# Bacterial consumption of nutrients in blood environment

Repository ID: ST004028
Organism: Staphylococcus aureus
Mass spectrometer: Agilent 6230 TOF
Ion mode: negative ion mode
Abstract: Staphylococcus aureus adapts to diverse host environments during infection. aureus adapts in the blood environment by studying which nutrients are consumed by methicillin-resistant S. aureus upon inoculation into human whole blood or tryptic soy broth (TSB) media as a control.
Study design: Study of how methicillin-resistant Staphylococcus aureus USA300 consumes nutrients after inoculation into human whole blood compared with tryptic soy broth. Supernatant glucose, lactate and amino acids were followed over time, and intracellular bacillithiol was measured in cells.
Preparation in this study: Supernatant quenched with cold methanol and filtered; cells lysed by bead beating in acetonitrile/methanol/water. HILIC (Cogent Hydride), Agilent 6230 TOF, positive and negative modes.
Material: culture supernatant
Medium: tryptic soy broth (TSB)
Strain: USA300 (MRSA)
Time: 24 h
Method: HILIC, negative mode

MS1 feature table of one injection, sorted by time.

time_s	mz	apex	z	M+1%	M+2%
278	662.258	1.5e4	-	-	-
278	339.099	1.1e4	-	-	-
278	355.126	6.8e3	-	-	-
278	641.305	5.6e3	-	-	-
279	302.080	4.0e4	-	-	-
279	390.175	2.1e4	-	-	-
279	304.077	1.8e4	-	-	-
279	266.105	1.8e4	-	-	-
279	387.126	1.4e4	-	-	-
279	345.091	9.9e3	-	-	-
279	604.305	8.8e3	-	-	-
279	775.216	8.2e3	-	-	-
279	413.165	8.0e3	-	-	-
279	154.971	6.0e3	-	-	-
280	297.102	3.7e4	-	-	-
280	442.183	2.3e4	-	-	-
280	412.168	2.1e4	-	-	-
280	528.284	1.7e4	-	-	-
280	300.188	1.5e4	-	-	-
280	251.031	1.5e4	-	-	-
280	267.098	1.4e4	-	-	-
280	357.118	1.4e4	-	-	-
280	137.034	1.4e4	-	-	-
280	405.204	1.3e4	-	-	-
280	519.251	1.2e4	-	-	-
280	413.237	1.1e4	-	-	-
280	130.086	9.2e3	-	-	-
280	299.076	9.1e3	-	-	-
280	220.071	7.9e3	-	-	-
280	247.968	7.8e3	-	-	-
280	566.276	6.4e3	-	-	-
280	286.949	6.4e3	-	-	-
280	550.281	6.0e3	-	-	-
281	186.017	3.7e4	-	-	-
281	311.099	3.0e4	-	-	-
281	404.200	1.7e4	-	-	-
281	202.073	1.2e4	-	-	-
281	188.017	1.2e4	-	-	-
281	264.036	1.0e4	-	-	-
281	384.142	9.1e3	-	-	-
281	185.020	6.4e3	-	-	-
281	340.106	5.9e3	-	-	-
281	640.304	5.2e3	-	-	-
282	234.990	1.5e4	-	-	-
282	296.099	1.2e4	-	-	-
282	150.041	1.1e4	-	-	-
282	213.036	6.9e3	-	-	-
282	230.120	6.1e3	-	-	-
283	132.922	4.3e4	-	-	-
283	265.101	3.2e4	-	-	-
283	263.109	2.8e4	-	-	-
283	365.162	2.7e4	-	-	-
283	360.175	1.8e4	-	-	-
283	506.238	1.6e4	-	-	-
283	725.141	1.4e4	-	-	-
283	184.020	1.2e4	-	-	-
283	292.123	1.1e4	-	-	-
283	331.157	8.6e3	-	-	-
283	196.047	8.5e3	-	-	-
283	439.191	7.8e3	-	-	-
283	197.964	7.7e3	-	-	-
283	535.239	7.2e3	-	-	-
283	801.136	5.8e3	-	-	-
283	146.922	5.7e3	-	-	-
284	703.159	4.1e4	1	31	-
284	343.111	2.2e4	-	-	-
284	386.143	1.4e4	-	-	-
284	483.224	1.2e4	-	-	-
284	845.272	8.3e3	-	-	-
284	298.097	8.3e3	-	-	-
284	1037.988	6.0e3	-	-	-
284	378.918	5.9e3	-	-	-
285	403.116	3.1e4	-	-	-
286	653.270	1.1e4	-	-	-
286	476.243	7.4e3	-	-	-
286	397.155	6.4e3	-	-	-
286	133.924	6.3e3	-	-	-
287	472.229	2.3e4	-	-	-
287	305.101	1.9e4	-	-	-
287	285.000	1.8e4	-	-	-
288	586.269	4.4e4	-	-	-
288	390.182	4.2e4	-	-	-
288	808.303	2.3e4	-	-	-
288	602.260	1.4e4	-	-	-
288	609.287	8.5e3	-	-	-
288	694.276	8.0e3	-	-	-
288	594.271	6.0e3	-	-	-
289	339.063	2.3e4	-	-	-
289	620.298	1.9e4	-	-	-
289	342.121	1.8e4	-	-	-
289	487.115	1.7e4	-	-	-
289	514.274	1.2e4	-	-	-
289	625.285	1.1e4	-	-	-
289	353.152	8.9e3	-	-	-
290	249.086	4.6e4	-	-	-
290	387.184	3.9e4	-	-	-
290	408.176	3.8e4	-	-	-
290	423.115	3.3e4	-	-	-
290	430.169	3.3e4	-	-	-
290	607.218	3.1e4	-	-	-
290	261.041	2.6e4	-	-	-
290	478.210	2.4e4	-	-	-
290	498.143	2.3e4	-	-	-
290	752.402	2.3e4	1	51	-
290	303.008	1.8e4	-	-	-
291	401.165	3.8e4	-	-	-
291	272.123	3.0e4	-	-	-
291	255.054	2.5e4	-	-	-
291	219.076	2.3e4	-	-	-
291	220.074	1.0e4	-	-	-
292	415.211	3.9e4	-	-	-
292	475.231	3.7e4	-	-	-
292	466.139	2.7e4	-	-	-
292	412.177	2.7e4	-	-	-
292	337.168	2.6e4	-	-	-
292	382.177	2.6e4	-	-	-
292	243.135	2.6e4	-	-	-
292	699.339	2.5e4	1	47	-
292	524.342	2.4e4	-	-	-
292	597.285	2.4e4	1	60	-
292	441.193	2.3e4	-	-	-
292	481.228	2.2e4	-	-	-
292	282.094	2.1e4	-	-	-
292	560.306	2.0e4	-	-	-
292	286.053	2.0e4	-	-	-
292	513.222	1.8e4	-	-	-
292	386.153	1.8e4	-	-	-
292	604.314	1.8e4	-	-	-
292	506.245	1.8e4	-	-	-
292	381.178	1.7e4	-	-	-
292	275.118	1.7e4	-	-	-
292	520.258	1.5e4	-	-	-
292	403.212	1.5e4	-	-	-
292	638.328	1.5e4	-	-	-
292	573.311	1.4e4	-	-	-
292	480.230	1.4e4	-	-	-
292	257.063	1.4e4	-	-	-
292	618.309	1.3e4	-	-	-
292	613.317	1.3e4	-	-	-
292	851.545	1.0e4	-	-	-
292	533.261	9.7e3	-	-	-
292	290.125	9.2e3	-	-	-
292	298.103	8.7e3	-	-	-
292	561.284	8.5e3	-	-	-
292	673.350	8.0e3	-	-	-
292	667.366	6.8e3	-	-	-
293	232.117	4.4e4	-	-	-
293	523.238	4.3e4	-	-	-
293	367.178	4.1e4	-	-	-
293	311.047	4.0e4	-	-	-
293	451.230	3.8e4	-	-	-
293	275.071	3.5e4	-	-	-
293	479.247	3.4e4	-	-	-
293	414.179	3.3e4	-	-	-
293	399.223	3.2e4	-	-	-
293	444.193	3.0e4	-	-	-
293	590.321	2.8e4	-	-	-
293	501.240	2.7e4	-	-	-
293	459.233	2.5e4	-	-	-
293	202.104	2.2e4	-	-	-
293	456.230	2.1e4	-	-	-
293	350.166	1.9e4	-	-	-
293	201.122	1.9e4	-	-	-
293	712.452	1.8e4	-	-	-
293	458.188	1.8e4	-	-	-
293	530.274	1.8e4	-	-	-
293	499.228	1.6e4	-	-	-
293	232.058	1.6e4	-	-	-
293	217.082	1.3e4	-	-	-
293	296.108	1.3e4	-	-	-
293	385.240	1.2e4	-	-	-
293	500.260	1.2e4	-	-	-
293	609.300	1.1e4	-	-	-
293	418.151	1.1e4	-	-	-
293	484.231	1.1e4	-	-	-
293	234.988	8.9e3	-	-	-
293	559.281	8.6e3	-	-	-
294	216.084	4.3e4	-	-	-
294	270.093	2.5e4	-	-	-
294	342.238	2.2e4	-	-	-
294	483.218	1.9e4	1	50	-
294	356.134	1.9e4	-	-	-
294	316.044	1.6e4	-	-	-
294	574.312	1.6e4	-	-	-
294	578.287	1.5e4	-	-	-
294	515.244	1.0e4	-	-	-
294	210.960	8.7e3	-	-	-
295	356.069	2.5e4	-	-	-
295	566.276	1.5e4	-	-	-
295	617.284	1.4e4	-	-	-
295	521.237	1.3e4	-	-	-
295	672.372	9.2e3	-	-	-
295	627.335	8.8e3	-	-	-
295	563.249	8.4e3	-	-	-
296	503.281	3.9e4	-	-	-
296	718.415	3.3e4	-	-	-
296	519.256	2.6e4	-	-	-
296	451.122	2.4e4	-	-	-
296	585.283	2.3e4	-	-	-
296	218.041	2.3e4	-	-	-
296	619.291	2.0e4	-	-	-
296	587.270	1.9e4	-	-	-
296	579.312	1.8e4	-	-	-
296	625.295	1.4e4	-	-	-
296	432.183	1.2e4	-	-	-
296	580.282	1.0e4	-	-	-
297	507.247	4.2e4	1	37	-
297	361.143	4.0e4	-	-	-
297	287.124	3.7e4	-	-	-
297	655.179	3.3e4	1	37	-
297	407.189	3.3e4	-	-	-
297	592.296	2.9e4	-	-	-
297	226.072	2.8e4	-	-	-
297	547.286	2.5e4	-	-	-
297	279.992	2.1e4	-	-	-
297	685.384	2.1e4	-	-	-
297	601.256	2.1e4	-	-	-
297	548.274	1.8e4	-	-	-
297	782.418	1.7e4	-	-	-
297	480.209	1.6e4	-	-	-
297	719.409	1.6e4	-	-	-
297	661.286	1.5e4	-	-	-
297	537.224	1.5e4	-	-	-
297	702.380	1.4e4	-	-	-
297	387.182	1.4e4	-	-	-
297	671.171	1.4e4	-	-	-
297	657.329	1.3e4	-	-	-
297	703.384	1.1e4	-	-	-
297	510.240	1.0e4	-	-	-
297	570.342	9.2e3	-	-	-
297	667.359	9.0e3	-	-	-
297	581.264	9.0e3	-	-	-
297	571.260	8.8e3	-	-	-
297	594.279	8.7e3	-	-	-
297	639.153	8.5e3	-	-	-
298	423.110	4.4e4	-	-	-
298	396.167	4.0e4	-	-	-
298	385.170	3.1e4	-	-	-
298	479.232	3.0e4	-	-	-
298	493.234	2.8e4	-	-	-
298	735.388	2.6e4	1	72	-
298	469.228	2.4e4	-	-	-
298	174.075	2.0e4	-	-	-
298	502.243	2.0e4	-	-	-
298	915.541	1.7e4	-	-	-
298	499.221	1.6e4	-	-	-
298	776.445	1.6e4	-	-	-
298	332.140	1.5e4	-	-	-
298	319.112	1.4e4	-	-	-
298	645.242	1.3e4	-	-	-
298	535.245	1.3e4	-	-	-
298	683.347	1.3e4	-	-	-
298	494.231	1.3e4	-	-	-
298	450.218	1.3e4	-	-	-
298	397.161	1.2e4	-	-	-
298	783.407	1.2e4	-	-	-
298	543.245	1.1e4	-	-	-
298	645.364	9.4e3	-	-	-
298	611.282	8.9e3	-	-	-
299	622.305	3.5e4	1	54	-
299	461.083	3.1e4	-	-	-
299	615.238	3.0e4	-	-	-
299	589.195	3.0e4	-	-	-
299	410.179	2.8e4	-	-	-
299	380.095	2.8e4	-	-	-
299	604.288	2.4e4	-	-	-
299	529.250	2.3e4	-	-	-
299	246.024	2.1e4	-	-	-
299	370.146	1.9e4	-	-	-
299	301.139	1.7e4	-	-	-
299	703.207	1.7e4	-	-	-
299	802.266	1.6e4	-	-	-
299	765.349	1.4e4	-	-	-
299	337.161	1.2e4	-	-	-
299	557.254	1.2e4	-	-	-
299	396.035	1.1e4	-	-	-
300	465.237	4.0e4	-	-	-
300	354.155	3.6e4	-	-	-
300	592.126	3.6e4	-	-	-
300	427.185	3.4e4	-	-	-
300	359.104	3.1e4	-	-	-
300	313.093	3.0e4	-	-	-
300	130.086	2.7e4	-	-	-
300	350.171	2.7e4	-	-	-
300	166.062	2.6e4	-	-	-
300	610.292	2.4e4	-	-	-
300	538.358	2.3e4	-	-	-
300	382.172	2.2e4	-	-	-
300	539.142	2.2e4	-	-	-
300	511.235	2.1e4	-	-	-
300	670.163	2.1e4	-	-	-
300	705.371	2.0e4	-	-	-
300	402.153	2.0e4	-	-	-
300	317.092	1.9e4	-	-	-
300	353.161	1.8e4	-	-	-
300	455.103	1.5e4	-	-	-
300	315.153	1.5e4	-	-	-
300	176.089	1.5e4	-	-	-
300	454.204	1.5e4	-	-	-
300	381.162	1.5e4	-	-	-
300	687.254	1.4e4	-	-	-
300	228.142	1.2e4	-	-	-
300	755.333	1.2e4	-	-	-
300	341.128	1.2e4	-	-	-
300	549.243	1.1e4	-	-	-
300	768.430	1.0e4	-	-	-
300	627.320	1.0e4	-	-	-
300	327.208	9.7e3	-	-	-
300	452.201	8.9e3	-	-	-
301	346.075	4.6e4	-	-	-
301	487.241	3.4e4	-	-	-
301	270.144	3.3e4	-	-	-
301	308.110	2.9e4	-	-	-
301	373.211	2.6e4	-	-	-
301	441.193	2.5e4	-	-	-
301	416.164	2.4e4	-	-	-
301	387.120	2.1e4	-	-	-
301	306.114	1.8e4	-	-	-
301	348.073	1.7e4	-	-	-
301	729.276	1.7e4	-	-	-
301	496.310	1.7e4	-	-	-
301	636.317	1.5e4	-	-	-
301	550.355	1.5e4	-	-	-
301	274.104	1.4e4	-	-	-
301	732.387	1.1e4	-	-	-
301	803.432	1.1e4	-	-	-
301	533.268	9.4e3	-	-	-
302	355.137	4.6e4	-	-	-
302	384.150	4.1e4	-	-	-
302	310.099	3.3e4	-	-	-
302	467.216	2.7e4	-	-	-
302	625.272	2.3e4	-	-	-
302	626.294	2.1e4	-	-	-
302	291.115	2.1e4	-	-	-
302	410.110	1.9e4	-	-	-
302	225.081	1.7e4	-	-	-
302	405.211	1.6e4	-	-	-
302	612.284	1.1e4	-	-	-
303	279.100	3.9e4	-	-	-
303	590.315	3.4e4	1	42	-
303	572.299	3.0e4	-	-	-
303	532.285	2.8e4	-	-	-
303	194.048	2.4e4	-	-	-
303	538.260	2.3e4	-	-	-
303	184.025	2.1e4	-	-	-
303	301.091	1.9e4	-	-	-
303	630.299	1.9e4	-	-	-
303	705.227	1.8e4	-	-	-
303	395.182	1.8e4	-	-	-
303	267.101	1.7e4	-	-	-
303	500.278	1.6e4	-	-	-
303	176.055	1.5e4	-	-	-
303	550.263	1.5e4	-	-	-
303	270.074	1.4e4	-	-	-
303	371.159	1.3e4	-	-	-
303	579.303	1.3e4	-	-	-
303	624.289	1.3e4	-	-	-
303	232.112	1.2e4	-	-	-
303	536.261	1.1e4	-	-	-
303	294.123	1.0e4	-	-	-
303	566.265	9.4e3	-	-	-
303	244.028	8.6e3	-	-	-
304	439.196	4.5e4	-	-	-
304	187.107	4.2e4	-	-	-
304	790.296	3.8e4	1	45	-
304	260.038	3.8e4	-	-	-
304	558.301	3.3e4	-	-	-
304	495.207	3.2e4	-	-	-
304	361.151	3.0e4	-	-	-
304	284.089	2.4e4	-	-	-
304	369.170	1.7e4	-	-	-
304	506.240	1.7e4	-	-	-
304	534.278	1.5e4	-	-	-
304	526.319	1.5e4	1	56	-
304	689.354	1.5e4	-	-	-
304	496.217	1.2e4	-	-	-
304	651.335	1.1e4	-	-	-
304	580.272	1.0e4	-	-	-
304	654.287	9.4e3	-	-	-
305	530.281	3.8e4	-	-	-
305	497.218	3.4e4	-	-	-
305	433.223	3.2e4	-	-	-
305	423.197	2.8e4	-	-	-
305	449.223	2.7e4	-	-	-
305	253.095	2.5e4	-	-	-
305	172.020	2.4e4	-	-	-
305	524.228	2.0e4	-	-	-
305	592.285	1.9e4	-	-	-
305	88.040	1.8e4	-	-	-
305	645.330	1.8e4	-	-	-
305	719.376	1.6e4	-	-	-
305	478.240	1.5e4	-	-	-
305	452.182	1.5e4	-	-	-
305	788.398	1.4e4	-	-	-
305	409.094	1.3e4	-	-	-
305	377.182	1.3e4	-	-	-
305	631.332	1.3e4	-	-	-
305	790.428	1.3e4	-	-	-
305	280.107	9.5e3	-	-	-
305	804.410	9.4e3	-	-	-
